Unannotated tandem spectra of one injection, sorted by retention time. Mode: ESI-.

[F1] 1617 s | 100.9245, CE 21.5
80.103: 16; 100.925: 1000

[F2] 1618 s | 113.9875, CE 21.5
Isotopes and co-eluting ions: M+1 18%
57.033: 25; 59.049: 27; 68.994: 1000; 69.998: 774; 97.930: 64; 113.988: 179

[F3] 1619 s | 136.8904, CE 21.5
84.973: 11; 93.033: 87; 93.044: 50; 136.890: 1000

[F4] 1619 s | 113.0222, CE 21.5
68.994: 1000

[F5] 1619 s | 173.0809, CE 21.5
59.012: 173; 92.038: 105; 111.080: 794; 116.927: 111; 129.878: 213; 173.081: 1000

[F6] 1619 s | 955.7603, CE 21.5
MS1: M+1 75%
142.931: 697; 270.314: 800; 279.763: 951; 353.341: 898; 656.568: 846; 676.743: 1000

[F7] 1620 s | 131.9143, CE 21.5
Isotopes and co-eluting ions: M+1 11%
99.924: 97; 100.932: 60; 115.919: 1000

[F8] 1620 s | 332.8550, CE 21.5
56.387: 74; 62.093: 60; 70.702: 458; 77.227: 80; 79.561: 81; 131.557: 67; 242.824: 1000; 323.611: 83; 327.554: 73

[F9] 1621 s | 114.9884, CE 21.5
68.994: 844; 70.048: 52; 97.930: 240; 99.924: 1000; 114.989: 90

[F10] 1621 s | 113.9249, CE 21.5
59.049: 22; 68.049: 22; 68.994: 1000; 69.998: 942; 78.055: 24; 97.930: 62; 113.925: 640

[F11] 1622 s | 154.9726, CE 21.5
58.990: 141; 60.986: 263; 68.994: 160; 87.007: 20; 112.984: 1000; 154.973: 33

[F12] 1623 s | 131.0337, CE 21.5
85.064: 191; 87.044: 501; 99.924: 444; 113.925: 1000; 131.034: 185

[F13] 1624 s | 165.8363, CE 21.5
53.992: 35; 62.004: 36; 100.023: 48; 103.973: 40; 165.836: 1000

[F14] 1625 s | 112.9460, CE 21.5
68.994: 1000

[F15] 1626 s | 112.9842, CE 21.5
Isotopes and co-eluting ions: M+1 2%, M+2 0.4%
59.049: 20; 68.994: 1000; 112.984: 101

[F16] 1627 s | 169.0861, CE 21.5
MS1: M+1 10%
56.899: 65; 71.049: 120; 125.096: 1000; 169.086: 395

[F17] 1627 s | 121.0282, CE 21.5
66.431: 35; 68.708: 30; 72.973: 37; 97.266: 134; 121.028: 1000

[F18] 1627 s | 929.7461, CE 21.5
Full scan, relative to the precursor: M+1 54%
69.746: 1000; 69.750: 448; 70.224: 105; 97.268: 115; 100.779: 109; 104.186: 115; 187.911: 127; 236.674: 130; 618.737: 147

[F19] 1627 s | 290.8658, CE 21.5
164.888: 77; 206.093: 41; 258.876: 1000

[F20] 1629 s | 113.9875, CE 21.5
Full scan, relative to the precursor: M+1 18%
59.049: 51; 68.994: 1000; 69.998: 890; 97.930: 74; 113.988: 221

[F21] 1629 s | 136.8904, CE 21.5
93.033: 92; 93.044: 28; 136.890: 1000

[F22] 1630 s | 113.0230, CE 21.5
68.994: 1000

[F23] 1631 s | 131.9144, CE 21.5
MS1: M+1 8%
99.924: 121; 100.932: 52; 115.919: 1000

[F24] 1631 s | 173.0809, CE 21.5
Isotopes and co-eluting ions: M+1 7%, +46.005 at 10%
57.955: 66; 60.982: 72; 99.924: 82; 111.080: 522; 115.919: 67; 129.878: 200; 173.081: 1000

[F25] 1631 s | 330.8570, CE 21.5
85.907: 34; 156.894: 38; 239.816: 59; 240.825: 1000; 291.786: 33; 298.865: 36; 326.957: 36

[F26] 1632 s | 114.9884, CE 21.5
68.994: 595; 76.954: 40; 83.055: 42; 97.930: 185; 99.924: 1000; 114.988: 90

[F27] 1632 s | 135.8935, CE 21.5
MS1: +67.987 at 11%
51.033: 34; 57.108: 37; 67.460: 38; 69.697: 114; 69.701: 381; 135.894: 1000

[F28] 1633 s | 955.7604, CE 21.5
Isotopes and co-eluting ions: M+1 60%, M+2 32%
117.011: 406; 152.020: 402; 219.082: 1000; 232.168: 438; 334.181: 479; 382.358: 541; 510.278: 508; 569.889: 473

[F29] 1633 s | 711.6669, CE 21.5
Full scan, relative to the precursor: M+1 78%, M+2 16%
67.985: 20; 79.072: 23; 79.076: 53; 102.931: 19; 298.019: 23; 377.001: 19; 595.285: 22; 667.681: 48; 711.666: 1000

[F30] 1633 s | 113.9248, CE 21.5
57.033: 32; 59.049: 44; 68.994: 1000; 69.998: 874; 97.930: 80; 113.925: 550

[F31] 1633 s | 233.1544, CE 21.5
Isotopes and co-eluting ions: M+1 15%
50.922: 14; 107.857: 16; 112.984: 16; 138.999: 42; 188.942: 51; 200.940: 20; 201.880: 22; 220.050: 14; 233.154: 1000

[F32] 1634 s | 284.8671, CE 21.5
106.913: 44; 112.984: 246; 158.889: 81; 239.058: 50; 252.877: 1000; 266.101: 50

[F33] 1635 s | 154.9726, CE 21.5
58.990: 130; 60.986: 265; 68.994: 216; 111.080: 27; 112.984: 1000; 154.973: 24

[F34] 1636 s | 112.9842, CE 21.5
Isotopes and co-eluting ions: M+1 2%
68.994: 1000; 112.984: 96

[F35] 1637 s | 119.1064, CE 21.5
51.047: 181; 55.900: 192; 100.925: 1000; 101.923: 463

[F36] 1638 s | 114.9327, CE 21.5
68.994: 326; 71.049: 26; 97.924: 23; 97.930: 132; 99.924: 344; 114.933: 1000

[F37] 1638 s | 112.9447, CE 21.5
68.994: 1000

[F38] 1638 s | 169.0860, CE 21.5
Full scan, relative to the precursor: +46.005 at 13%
71.049: 80; 125.060: 62; 125.096: 1000; 134.864: 55; 169.086: 301

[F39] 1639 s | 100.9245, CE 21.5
99.924: 342; 100.924: 547; 100.932: 1000; 100.944: 183

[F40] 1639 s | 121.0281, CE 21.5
50.091: 30; 70.212: 54; 70.216: 212; 77.346: 30; 86.603: 35; 94.028: 28; 95.165: 27; 121.028: 1000

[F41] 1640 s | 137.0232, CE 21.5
54.989: 173; 59.920: 181; 70.923: 489; 70.927: 437; 93.033: 937; 93.044: 497; 134.833: 168; 137.023: 1000

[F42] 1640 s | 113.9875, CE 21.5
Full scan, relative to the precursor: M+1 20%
57.033: 26; 59.049: 71; 68.994: 1000; 69.998: 923; 87.891: 21; 97.930: 65; 113.987: 200

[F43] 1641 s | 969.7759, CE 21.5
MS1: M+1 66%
86.949: 613; 184.820: 707; 212.848: 557; 367.356: 1000; 508.817: 680; 538.357: 711; 606.991: 714; 670.964: 648; 697.875: 732; 957.990: 884

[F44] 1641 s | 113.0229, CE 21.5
68.994: 1000

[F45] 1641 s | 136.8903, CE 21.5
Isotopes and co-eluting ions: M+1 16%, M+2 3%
60.000: 13; 84.028: 13; 93.033: 82; 93.044: 35; 135.120: 14; 136.890: 1000

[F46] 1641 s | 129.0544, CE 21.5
55.010: 718; 61.987: 1000; 73.001: 596; 74.884: 629; 85.028: 976; 91.983: 755; 129.054: 794

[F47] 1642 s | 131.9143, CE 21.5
99.924: 115; 100.932: 55; 103.969: 25; 115.919: 1000

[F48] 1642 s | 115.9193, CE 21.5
99.924: 124; 115.919: 1000

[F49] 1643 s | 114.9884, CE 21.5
68.994: 1000; 69.967: 74; 71.012: 63; 97.930: 182; 99.924: 933; 114.989: 83

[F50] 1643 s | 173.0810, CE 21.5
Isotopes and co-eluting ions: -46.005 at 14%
59.012: 134; 99.924: 68; 100.932: 83; 111.080: 488; 128.939: 73; 133.126: 78; 173.081: 1000

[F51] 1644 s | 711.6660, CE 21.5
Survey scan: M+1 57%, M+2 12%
79.072: 25; 79.076: 65; 315.282: 26; 667.675: 32; 711.666: 1000

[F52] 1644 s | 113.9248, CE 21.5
57.033: 40; 59.049: 24; 68.994: 1000; 69.998: 801; 97.930: 28; 113.925: 284

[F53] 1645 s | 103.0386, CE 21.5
57.033: 1000; 59.049: 356; 70.099: 759; 103.038: 143

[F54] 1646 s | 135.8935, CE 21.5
50.587: 45; 70.259: 391; 85.411: 42; 92.452: 36; 92.854: 49; 95.165: 40; 135.894: 1000

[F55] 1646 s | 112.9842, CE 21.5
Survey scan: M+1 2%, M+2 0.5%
68.994: 1000; 112.984: 105

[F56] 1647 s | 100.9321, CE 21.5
50.964: 12; 53.012: 10; 100.932: 1000

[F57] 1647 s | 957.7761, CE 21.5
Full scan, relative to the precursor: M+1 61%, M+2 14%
86.012: 771; 140.000: 864; 537.826: 747; 797.290: 1000

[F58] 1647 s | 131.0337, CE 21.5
63.012: 137; 87.044: 607; 99.924: 564; 113.925: 1000; 131.034: 316

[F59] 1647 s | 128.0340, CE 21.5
51.408: 101; 56.612: 108; 61.459: 111; 62.891: 112; 70.315: 1000; 91.595: 103; 102.363: 121; 109.940: 112; 128.034: 723

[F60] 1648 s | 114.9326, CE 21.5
68.994: 483; 97.930: 82; 99.924: 318; 114.933: 1000

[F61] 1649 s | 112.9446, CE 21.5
68.994: 1000

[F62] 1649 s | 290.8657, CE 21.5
85.033: 27; 95.932: 26; 97.943: 35; 112.960: 28; 112.984: 40; 113.902: 29; 116.974: 31; 164.888: 103; 231.276: 31; 258.876: 1000; 258.898: 20; 290.867: 40

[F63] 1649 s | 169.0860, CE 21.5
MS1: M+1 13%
71.049: 81; 125.059: 111; 125.096: 1000; 135.853: 58; 151.917: 62; 169.086: 464

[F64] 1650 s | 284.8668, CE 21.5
112.984: 239; 158.888: 89; 223.028: 101; 252.877: 1000

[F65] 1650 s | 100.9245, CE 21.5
99.924: 330; 100.924: 483; 100.932: 1000; 100.944: 170

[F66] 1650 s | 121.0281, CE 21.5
56.390: 27; 58.558: 28; 69.761: 215; 69.766: 138; 73.021: 31; 92.813: 33; 121.028: 1000

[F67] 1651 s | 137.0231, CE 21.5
82.896: 147; 93.033: 1000; 93.044: 417; 109.968: 127; 137.023: 794

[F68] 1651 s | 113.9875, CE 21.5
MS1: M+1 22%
57.033: 24; 59.049: 23; 68.994: 1000; 69.998: 821; 79.092: 21; 97.930: 57; 113.987: 184

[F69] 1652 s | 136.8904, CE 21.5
67.909: 15; 93.033: 76; 93.044: 30; 114.144: 17; 136.890: 1000

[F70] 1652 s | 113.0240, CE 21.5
68.994: 1000

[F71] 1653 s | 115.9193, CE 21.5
99.924: 129; 115.919: 1000

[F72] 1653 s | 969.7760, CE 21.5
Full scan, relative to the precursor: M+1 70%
71.045: 498; 71.050: 1000; 98.018: 295; 563.059: 333; 760.170: 327

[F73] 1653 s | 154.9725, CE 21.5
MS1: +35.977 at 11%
58.990: 120; 60.986: 264; 68.994: 172; 112.984: 1000; 154.972: 35

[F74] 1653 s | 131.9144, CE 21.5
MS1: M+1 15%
70.487: 78; 70.492: 70; 80.636: 23; 81.428: 21; 99.924: 123; 100.932: 74; 115.919: 1000

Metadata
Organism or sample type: Solanum lycopersicum
Acquired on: Thermo Q Exactive Plus Orbitrap
Strain: Moneymaker
Method: C30 reversed phase, negative mode
Material: roots
Treatment: hypoxia (48 h waterlogging)
Extract: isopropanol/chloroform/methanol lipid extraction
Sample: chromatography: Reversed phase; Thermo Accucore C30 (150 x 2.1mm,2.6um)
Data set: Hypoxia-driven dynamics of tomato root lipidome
